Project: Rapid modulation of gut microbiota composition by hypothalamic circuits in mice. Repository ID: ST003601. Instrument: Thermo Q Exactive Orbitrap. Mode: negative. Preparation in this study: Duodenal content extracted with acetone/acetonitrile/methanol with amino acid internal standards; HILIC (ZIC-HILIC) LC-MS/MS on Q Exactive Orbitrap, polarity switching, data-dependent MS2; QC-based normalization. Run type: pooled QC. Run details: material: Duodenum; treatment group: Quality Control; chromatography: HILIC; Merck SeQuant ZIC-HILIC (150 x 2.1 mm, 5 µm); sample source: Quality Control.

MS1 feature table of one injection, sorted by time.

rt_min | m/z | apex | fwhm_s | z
27.21 | 240.9111 | 8.5e4 | 135 | -
27.21 | 222.8303 | 5.6e4 | 141 | -
27.21 | 147.9714 | 5.5e4 | 131 | -
27.21 | 182.9227 | 4.5e4 | 99 | -
27.21 | 246.9274 | 3.4e4 | 42 | -
27.21 | 184.9030 | 3.0e4 | 86 | -
27.21 | 338.8135 | 2.9e4 | 25 | -
27.26 | 218.8768 | 2.5e5 | 170 | -
27.26 | 186.8648 | 1.4e5 | 167 | -
27.26 | 182.8975 | 6.5e4 | 80 | -
27.26 | 376.8768 | 6.1e4 | 77 | -
27.26 | 365.8321 | 5.5e4 | 25 | -
27.26 | 191.8632 | 5.3e4 | 22 | -
27.26 | 486.8759 | 5.2e4 | 70 | -
27.26 | 238.9321 | 5.0e4 | 22 | -
27.26 | 193.8548 | 4.4e4 | 154 | -
27.26 | 251.8381 | 3.3e4 | 32 | -
27.26 | 73.0296 | 2.5e4 | 25 | -
27.32 | 118.0240 | 4.1e4 | 90 | -
27.37 | 91.0276 | 3.4e5 | 48 | -
27.37 | 210.9322 | 9.1e4 | 74 | -
27.37 | 187.8723 | 8.6e4 | 22 | -
27.37 | 320.8420 | 6.5e4 | 64 | -
27.37 | 187.9351 | 6.3e4 | 160 | -
27.37 | 91.0230 | 6.2e4 | 38 | -
27.37 | 61.9900 | 6.0e4 | 32 | -
27.37 | 183.8492 | 4.7e4 | 109 | -
27.37 | 130.9934 | 4.4e4 | 19 | -
27.37 | 143.0362 | 3.6e4 | 38 | -
27.37 | 245.9027 | 3.6e4 | 54 | -
27.42 | 90.9814 | 3.2e5 | 54 | -
27.42 | 289.9020 | 2.5e5 | 170 | -
27.42 | 417.8729 | 9.5e4 | 96 | -
27.42 | 187.9426 | 8.2e4 | 202 | -
27.42 | 187.8530 | 8.1e4 | 64 | -
27.42 | 322.8389 | 7.1e4 | 122 | -
27.48 | 316.9212 | 4.1e5 | 182 | -
27.48 | 61.9862 | 7.9e4 | 45 | -
27.48 | 220.9272 | 5.4e4 | 115 | -
27.48 | 183.0570 | 3.4e4 | 29 | -
27.53 | 90.9825 | 1.7e5 | 19 | -
27.53 | 172.8688 | 9.9e4 | 218 | -
27.53 | 132.9555 | 7.6e4 | 29 | -
27.53 | 187.8724 | 6.0e4 | 93 | -
27.53 | 228.9038 | 4.1e4 | 45 | -
27.53 | 134.0506 | 3.4e4 | 42 | -
27.53 | 174.0420 | 3.3e4 | 29 | -
27.53 | 229.0874 | 3.0e4 | 51 | -
27.58 | 182.9822 | 3.1e5 | 54 | -
27.58 | 182.9982 | 2.0e5 | 70 | -
27.58 | 63.9925 | 1.1e5 | 131 | -
27.58 | 347.8610 | 1.0e5 | 115 | -
27.58 | 220.8736 | 8.3e4 | 102 | -
27.58 | 232.9320 | 8.0e4 | 29 | -
27.58 | 249.9423 | 3.4e4 | 61 | -
27.58 | 248.9604 | 3.3e4 | 19 | -
27.58 | 351.9023 | 2.9e4 | 29 | -
27.58 | 299.9189 | 2.8e4 | 32 | -
27.64 | 128.8793 | 5.2e4 | 144 | -
27.64 | 282.8412 | 3.6e4 | 32 | -
27.64 | 219.0147 | 3.3e4 | 26 | -
27.64 | 201.8026 | 2.9e4 | 26 | -
27.64 | 147.0147 | 2.2e4 | 29 | -
27.69 | 224.8276 | 6.7e4 | 176 | -
27.69 | 162.8952 | 3.6e4 | 26 | -
27.69 | 182.9743 | 2.9e4 | 19 | -
27.74 | 91.0287 | 1.6e5 | 19 | -
27.74 | 94.9726 | 3.7e4 | 54 | -
27.74 | 61.9752 | 3.1e4 | 112 | -
27.80 | 313.0985 | 4.9e4 | 86 | -
27.80 | 475.8309 | 4.3e4 | 128 | -
27.85 | 191.9296 | 4.2e4 | 280 | -
27.85 | 327.2332 | 3.3e4 | 23 | -
27.85 | 210.8677 | 2.9e4 | 23 | -
27.90 | 148.0450 | 3.5e4 | 67 | -
27.90 | 110.0261 | 3.3e4 | 29 | -
27.90 | 143.0725 | 3.3e4 | 26 | -
27.90 | 160.9165 | 3.3e4 | 58 | -
27.96 | 161.8436 | 1.7e5 | 247 | -
27.96 | 262.8829 | 1.4e5 | 154 | -
27.96 | 219.8460 | 9.2e4 | 128 | -
27.96 | 390.8539 | 7.0e4 | 157 | -
27.96 | 146.0294 | 4.8e4 | 144 | -
27.96 | 209.9348 | 3.9e4 | 26 | -
27.96 | 62.0013 | 2.8e4 | 173 | -
28.01 | 182.9815 | 3.1e5 | 64 | -
28.01 | 146.9625 | 9.3e4 | 23 | -
28.01 | 307.8732 | 5.2e4 | 144 | -
28.01 | 293.8228 | 2.8e4 | 45 | -
28.06 | 90.9815 | 2.8e5 | 42 | -
28.06 | 138.8614 | 4.7e4 | 106 | -
28.06 | 123.0628 | 4.4e4 | 48 | -
28.06 | 269.0880 | 4.0e4 | 42 | -
28.06 | 130.0885 | 3.5e4 | 23 | -
28.12 | 90.9979 | 1.1e5 | 51 | -
28.12 | 159.8463 | 8.4e4 | 93 | -
28.12 | 265.9116 | 6.2e4 | 55 | -
28.12 | 139.8739 | 3.5e4 | 61 | -
28.12 | 172.9424 | 3.4e4 | 93 | -
28.12 | 217.8780 | 3.2e4 | 32 | -
28.12 | 267.8475 | 2.7e4 | 29 | -
28.12 | 167.0473 | 2.0e4 | 39 | -
28.17 | 91.0156 | 9.4e4 | 16 | -
28.17 | 229.9375 | 4.5e4 | 266 | -
28.17 | 392.8511 | 4.2e4 | 32 | -
28.22 | 182.9827 | 2.9e5 | 29 | -
28.22 | 266.9248 | 4.2e4 | 55 | -
28.22 | 134.0372 | 4.0e4 | 26 | -
28.28 | 91.0277 | 2.7e5 | 61 | -
28.28 | 332.8952 | 1.5e5 | 218 | -
28.28 | 264.8801 | 1.0e5 | 128 | -
28.28 | 291.8990 | 8.3e4 | 176 | -
28.28 | 253.8267 | 5.8e4 | 83 | -
28.28 | 423.2750 | 4.5e4 | 42 | -
28.28 | 214.9542 | 4.3e4 | 26 | -
28.28 | 403.3064 | 3.7e4 | 45 | -
28.28 | 154.9294 | 3.7e4 | 83 | -
28.28 | 229.0877 | 3.4e4 | 141 | -
28.28 | 195.8772 | 3.3e4 | 26 | -
28.28 | 146.0372 | 2.9e4 | 19 | -
28.28 | 177.0420 | 2.2e4 | 45 | -
28.33 | 61.9864 | 1.0e5 | 48 | -
28.33 | 183.0052 | 9.6e4 | 38 | -
28.33 | 183.0571 | 5.4e4 | 48 | -
28.33 | 262.9373 | 5.3e4 | 125 | -
28.33 | 62.9925 | 2.7e4 | 42 | -
28.38 | 90.9805 | 2.4e5 | 35 | -
28.38 | 182.9960 | 2.0e5 | 32 | -
28.38 | 206.9223 | 2.0e5 | 182 | -
28.38 | 208.9351 | 1.9e5 | 214 | -
28.38 | 237.8614 | 5.8e4 | 267 | -
28.38 | 135.0212 | 5.2e4 | 19 | -
28.38 | 365.8319 | 4.7e4 | 77 | -
28.38 | 207.8375 | 4.6e4 | 163 | -
28.38 | 204.9326 | 4.4e4 | 138 | -
28.38 | 101.0255 | 4.2e4 | 45 | -
28.38 | 450.2857 | 3.8e4 | 128 | -
28.38 | 154.0268 | 2.3e4 | 19 | -
28.38 | 170.0471 | 1.9e4 | 16 | -
28.44 | 199.8056 | 1.5e5 | 144 | -
28.44 | 146.9747 | 8.7e4 | 48 | -
28.44 | 202.9298 | 5.2e4 | 70 | -
28.44 | 246.9272 | 5.0e4 | 96 | -
28.44 | 205.8403 | 4.8e4 | 109 | -
28.44 | 99.0095 | 4.3e4 | 90 | -
28.44 | 181.9006 | 4.3e4 | 99 | -
28.44 | 130.0885 | 3.8e4 | 38 | -
28.44 | 448.8121 | 3.6e4 | 42 | -
28.44 | 288.9147 | 3.4e4 | 42 | -
28.44 | 295.2278 | 3.3e4 | 45 | -
28.44 | 146.9192 | 2.5e4 | 45 | -
28.49 | 152.9874 | 3.8e4 | 35 | -
28.49 | 327.2331 | 3.1e4 | 103 | -
28.49 | 233.9482 | 2.9e4 | 64 | -
28.54 | 71.0139 | 2.1e5 | 179 | -
28.54 | 191.1082 | 3.0e4 | 32 | -
28.54 | 486.8753 | 3.0e4 | 29 | -
28.60 | 146.9610 | 9.9e4 | 70 | -
28.60 | 280.8540 | 4.3e4 | 218 | -
28.60 | 91.0201 | 4.2e4 | 83 | -
28.60 | 128.0115 | 3.4e4 | 23 | -
28.65 | 137.0004 | 4.1e4 | 93 | -
28.65 | 201.8025 | 3.6e4 | 106 | -
28.65 | 156.0677 | 3.3e4 | 48 | -
28.71 | 305.8762 | 1.1e5 | 166 | -
28.71 | 249.9220 | 9.0e4 | 109 | -
28.71 | 363.8347 | 6.3e4 | 202 | -
28.71 | 256.8219 | 6.0e4 | 96 | -
28.71 | 170.0551 | 3.9e4 | 74 | -
28.71 | 135.0519 | 3.8e4 | 16 | -
28.71 | 197.0437 | 2.6e4 | 32 | -
28.76 | 216.8814 | 1.1e5 | 61 | -
28.76 | 173.0099 | 3.7e4 | 132 | -
28.76 | 165.8378 | 3.6e4 | 35 | -
28.76 | 125.0258 | 2.9e4 | 16 | -
28.76 | 86.0017 | 2.5e4 | 26 | -
28.81 | 127.9406 | 3.4e4 | 42 | -
28.81 | 185.0939 | 2.4e4 | 38 | -
28.87 | 183.0553 | 5.8e4 | 211 | -
28.87 | 121.9526 | 2.8e4 | 29 | -
28.87 | 199.0729 | 2.5e4 | 51 | -
28.87 | 169.0154 | 2.5e4 | 61 | -
28.87 | 124.9563 | 2.4e4 | 29 | -
28.87 | 222.9030 | 2.4e4 | 51 | -
28.92 | 66.0097 | 3.5e5 | 115 | -
28.92 | 467.3014 | 4.7e4 | 61 | -
28.92 | 104.0363 | 3.3e4 | 67 | -
28.92 | 424.1775 | 2.5e4 | 35 | -
28.92 | 451.2698 | 2.3e4 | 29 | -
28.97 | 201.9842 | 2.8e4 | 48 | -
29.03 | 183.0052 | 1.0e5 | 29 | -
29.03 | 91.0221 | 4.4e4 | 67 | -
29.03 | 295.8200 | 3.4e4 | 106 | -
29.03 | 269.0876 | 3.0e4 | 29 | -
29.03 | 172.0987 | 2.8e4 | 80 | -
29.03 | 170.0470 | 2.5e4 | 38 | -
29.03 | 134.9770 | 2.5e4 | 26 | -
29.03 | 143.0363 | 2.4e4 | 45 | -
29.08 | 229.0131 | 4.3e4 | 26 | -
29.08 | 177.9141 | 3.7e4 | 80 | -
29.08 | 121.0420 | 3.7e4 | 42 | -
29.08 | 168.8587 | 2.7e4 | 48 | -
29.13 | 181.9386 | 1.0e5 | 160 | -
29.13 | 185.8965 | 4.4e4 | 29 | -
29.13 | 187.9351 | 3.9e4 | 19 | -
29.13 | 423.2749 | 3.8e4 | 132 | -
29.13 | 61.9752 | 2.6e4 | 70 | -
29.13 | 132.0679 | 2.4e4 | 29 | -
29.19 | 182.9978 | 2.5e5 | 87 | -
29.19 | 61.9865 | 9.5e4 | 71 | -
29.19 | 146.9615 | 7.9e4 | 97 | -
29.19 | 191.0203 | 4.4e4 | 106 | -
29.19 | 172.9423 | 2.5e4 | 42 | -
29.19 | 143.0723 | 2.3e4 | 32 | -
29.24 | 91.0278 | 2.0e5 | 64 | -
29.24 | 91.9907 | 6.1e4 | 26 | -
29.24 | 62.9925 | 3.4e4 | 38 | -
29.24 | 146.9749 | 3.0e4 | 19 | -
29.24 | 115.0413 | 2.8e4 | 58 | -
29.29 | 229.0038 | 1.7e5 | 298 | -
29.29 | 183.0050 | 9.5e4 | 22 | -
29.29 | 279.9605 | 3.5e4 | 61 | -
29.29 | 164.8403 | 3.2e4 | 81 | -
29.29 | 168.0313 | 2.6e4 | 29 | -
29.29 | 180.9244 | 2.6e4 | 26 | -
29.35 | 182.9978 | 2.6e5 | 26 | -
29.35 | 125.9301 | 1.7e5 | 74 | -
29.35 | 125.0369 | 5.8e4 | 186 | -
29.35 | 123.0627 | 3.8e4 | 54 | -
29.35 | 295.2280 | 3.0e4 | 35 | -
29.40 | 63.9925 | 1.1e5 | 80 | -
29.40 | 115.0050 | 1.1e5 | 296 | -
29.45 | 187.1094 | 2.9e4 | 84 | -
29.45 | 253.8264 | 2.7e4 | 19 | -
29.45 | 191.1083 | 2.1e4 | 22 | -
29.51 | 91.0110 | 1.0e5 | 19 | -
29.51 | 193.0364 | 4.3e4 | 132 | -
29.51 | 173.0575 | 3.4e4 | 109 | -
29.51 | 130.0885 | 3.2e4 | 45 | -
29.51 | 194.9896 | 2.2e4 | 26 | -
29.51 | 158.9921 | 2.0e4 | 26 | -
29.51 | 119.0263 | 1.8e4 | 29 | -
29.56 | 90.9804 | 1.7e5 | 51 | -
29.56 | 112.9910 | 6.9e4 | 35 | -
29.56 | 127.0526 | 2.8e4 | 58 | -
29.56 | 164.0000 | 2.5e4 | 78 | -
29.61 | 182.9975 | 3.1e5 | 61 | -
29.61 | 229.0062 | 2.1e5 | 257 | -
29.61 | 202.9297 | 3.3e4 | 81 | -
29.61 | 263.8909 | 2.7e4 | 61 | -
29.61 | 269.0879 | 2.5e4 | 77 | -
29.61 | 155.0110 | 2.5e4 | 32 | -
29.61 | 179.0217 | 1.9e4 | 39 | -
29.61 | 147.0148 | 1.8e4 | 38 | -
29.67 | 61.9860 | 6.8e4 | 16 | -
29.67 | 181.9006 | 4.8e4 | 84 | -
29.67 | 236.0052 | 2.3e4 | 19 | -
29.67 | 336.8155 | 2.1e4 | 26 | -
29.72 | 92.0106 | 4.1e4 | 23 | -
29.72 | 127.9405 | 3.3e4 | 26 | -
29.72 | 90.9866 | 2.7e4 | 103 | -
29.72 | 156.0319 | 2.7e4 | 61 | -
29.77 | 182.9823 | 4.8e5 | 90 | -
29.77 | 137.0002 | 4.6e4 | 26 | -
29.77 | 154.9294 | 2.4e4 | 91 | -
29.77 | 201.1249 | 2.2e4 | 48 | -
29.83 | 187.0623 | 2.5e4 | 74 | -
29.83 | 150.0319 | 2.4e4 | 45 | -
29.88 | 295.8201 | 2.6e4 | 29 | -
29.88 | 189.0779 | 2.5e4 | 26 | -
29.88 | 112.9557 | 2.1e4 | 32 | -
29.94 | 74.9403 | 2.0e4 | 26 | -
29.94 | 177.9139 | 1.5e4 | 23 | -
29.99 | 183.0574 | 6.2e4 | 32 | -
29.99 | 228.9024 | 4.2e4 | 158 | -
29.99 | 255.0876 | 3.3e4 | 52 | -
29.99 | 161.9147 | 3.1e4 | 78 | -
29.99 | 183.0107 | 2.9e4 | 42 | -
29.99 | 193.0876 | 2.9e4 | 39 | -
29.99 | 159.0787 | 2.9e4 | 42 | -
29.99 | 121.0420 | 2.6e4 | 129 | -
29.99 | 156.0676 | 2.6e4 | 42 | -
29.99 | 154.9999 | 2.4e4 | 36 | -
29.99 | 169.0153 | 2.3e4 | 36 | -
29.99 | 197.0439 | 2.1e4 | 32 | -
30.04 | 183.0052 | 1.1e5 | 45 | -
30.04 | 112.8973 | 3.9e4 | 107 | -
30.04 | 363.8345 | 3.4e4 | 45 | -
30.04 | 210.8432 | 3.1e4 | 61 | -
30.04 | 90.9886 | 2.6e4 | 61 | -
30.04 | 199.0382 | 2.3e4 | 29 | -
30.04 | 157.8730 | 2.2e4 | 39 | -
30.10 | 91.0283 | 1.5e5 | 29 | -
30.10 | 144.0314 | 2.7e4 | 29 | -
30.15 | 66.0097 | 4.0e5 | 71 | -
30.15 | 140.0114 | 7.4e4 | 138 | -
30.15 | 148.0296 | 2.8e4 | 81 | -
30.15 | 201.0777 | 2.7e4 | 45 | -
30.15 | 780.3061 | 2.3e4 | 61 | -
30.21 | 94.0121 | 3.1e4 | 39 | -
30.21 | 186.0426 | 2.8e4 | 45 | -
30.26 | 120.9291 | 3.4e4 | 13 | -
30.26 | 327.2333 | 3.2e4 | 23 | -
30.26 | 155.0110 | 2.8e4 | 16 | -
30.26 | 119.0362 | 2.6e4 | 78 | -
30.26 | 176.8440 | 2.5e4 | 42 | -
30.26 | 185.0829 | 2.3e4 | 29 | -
30.31 | 112.9915 | 5.9e4 | 26 | -
30.31 | 101.9819 | 3.6e4 | 36 | -
30.31 | 112.9556 | 2.0e4 | 36 | -
30.37 | 91.9909 | 4.1e4 | 26 | -
30.37 | 86.9973 | 2.1e4 | 19 | -
30.42 | 66.0098 | 4.3e5 | 23 | -
30.42 | 119.9501 | 3.8e4 | 19 | -
30.42 | 172.9424 | 3.8e4 | 84 | -
30.42 | 94.0166 | 2.5e4 | 58 | -
30.42 | 147.9714 | 2.3e4 | 39 | -
30.47 | 91.0014 | 5.6e5 | 10 | -
30.47 | 182.9233 | 6.8e4 | 74 | -
30.47 | 112.9826 | 5.7e4 | 91 | -
30.47 | 104.0363 | 2.9e4 | 23 | -
30.47 | 197.0436 | 2.5e4 | 19 | -
30.47 | 146.9474 | 1.7e4 | 23 | -
30.53 | 150.0018 | 4.2e4 | 36 | -
30.53 | 121.9525 | 3.0e4 | 68 | -
30.53 | 177.9141 | 2.3e4 | 42 | -
30.53 | 160.0627 | 2.2e4 | 90 | -
30.53 | 151.0523 | 1.7e4 | 29 | -
30.58 | 154.9999 | 2.6e4 | 55 | -
30.58 | 158.9922 | 2.6e4 | 130 | -
30.58 | 154.0522 | 2.5e4 | 32 | -
30.58 | 175.0619 | 2.3e4 | 97 | -
30.58 | 266.1509 | 2.2e4 | 26 | -
30.64 | 182.9826 | 3.8e5 | 19 | -
30.64 | 157.0517 | 2.6e4 | 68 | -
30.64 | 147.0212 | 2.0e4 | 39 | -
30.64 | 201.1255 | 1.8e4 | 19 | -
30.64 | 141.0217 | 1.3e4 | 39 | -
30.69 | 137.0004 | 5.6e4 | 32 | -
30.69 | 183.0112 | 3.5e4 | 87 | -
30.69 | 199.0381 | 3.4e4 | 26 | -
30.69 | 228.9037 | 3.3e4 | 32 | -
30.69 | 424.1776 | 3.1e4 | 100 | -
30.69 | 146.0293 | 2.9e4 | 32 | -
30.69 | 74.9404 | 2.7e4 | 49 | -
30.69 | 164.0728 | 2.5e4 | 55 | -
30.69 | 154.9199 | 2.3e4 | 110 | -
30.69 | 101.0255 | 2.3e4 | 45 | -
30.69 | 194.9896 | 2.3e4 | 65 | -
30.69 | 101.9819 | 2.2e4 | 19 | -
30.69 | 159.0787 | 2.2e4 | 29 | -
30.69 | 172.0986 | 2.0e4 | 36 | -
30.74 | 229.0887 | 3.8e4 | 81 | -
30.74 | 91.9909 | 3.4e4 | 52 | -
30.74 | 244.9856 | 3.2e4 | 136 | -
30.74 | 164.0113 | 3.1e4 | 120 | -
30.74 | 129.9375 | 3.0e4 | 68 | -
30.74 | 94.0122 | 2.6e4 | 19 | -
30.74 | 126.9817 | 2.5e4 | 42 | -
30.74 | 204.9326 | 2.3e4 | 19 | -
30.74 | 201.1136 | 1.9e4 | 23 | -
30.80 | 61.9905 | 5.8e4 | 19 | -
30.80 | 152.0113 | 2.4e4 | 39 | -
30.80 | 151.0413 | 1.9e4 | 26 | -
30.85 | 182.9706 | 3.9e4 | 103 | -
30.85 | 215.0331 | 2.9e4 | 55 | -
30.85 | 191.1083 | 2.6e4 | 71 | -
30.85 | 185.0233 | 2.3e4 | 52 | -
30.85 | 467.3014 | 2.3e4 | 29 | -
30.91 | 92.0107 | 3.3e4 | 42 | -
30.91 | 227.0932 | 3.2e4 | 107 | -
30.91 | 313.0984 | 3.2e4 | 123 | -
30.91 | 200.9320 | 3.1e4 | 65 | -
30.91 | 130.0884 | 2.0e4 | 23 | -
30.96 | 182.9652 | 2.0e4 | 29 | -
30.96 | 148.0450 | 2.0e4 | 45 | -
31.01 | 61.9900 | 7.0e4 | 19 | -
31.01 | 112.9910 | 6.2e4 | 87 | -
31.01 | 221.0016 | 3.4e4 | 16 | -
31.01 | 187.1093 | 2.9e4 | 100 | -
31.01 | 164.8920 | 2.7e4 | 39 | -
31.01 | 187.0265 | 2.4e4 | 71 | -
31.01 | 193.9795 | 2.4e4 | 45 | -
31.07 | 91.0264 | 1.1e5 | 19 | -
31.07 | 137.0004 | 6.5e4 | 26 | -
31.07 | 219.0148 | 2.2e4 | 35 | -
31.07 | 62.9925 | 2.1e4 | 71 | -
31.07 | 166.0553 | 2.0e4 | 23 | -
31.07 | 161.9146 | 2.0e4 | 19 | -
31.12 | 228.9793 | 7.8e4 | 97 | -
31.12 | 210.8433 | 3.4e4 | 39 | -
31.12 | 187.0623 | 2.7e4 | 16 | -
31.12 | 101.0255 | 2.5e4 | 29 | -
31.12 | 204.0422 | 2.4e4 | 32 | -
31.18 | 177.0424 | 2.6e4 | 61 | -
31.18 | 369.1274 | 2.1e4 | 45 | -
31.18 | 127.0050 | 1.9e4 | 39 | -
31.28 | 90.9890 | 4.3e4 | 84 | -
31.28 | 119.0362 | 3.6e4 | 19 | -
31.28 | 213.0002 | 2.6e4 | 71 | -
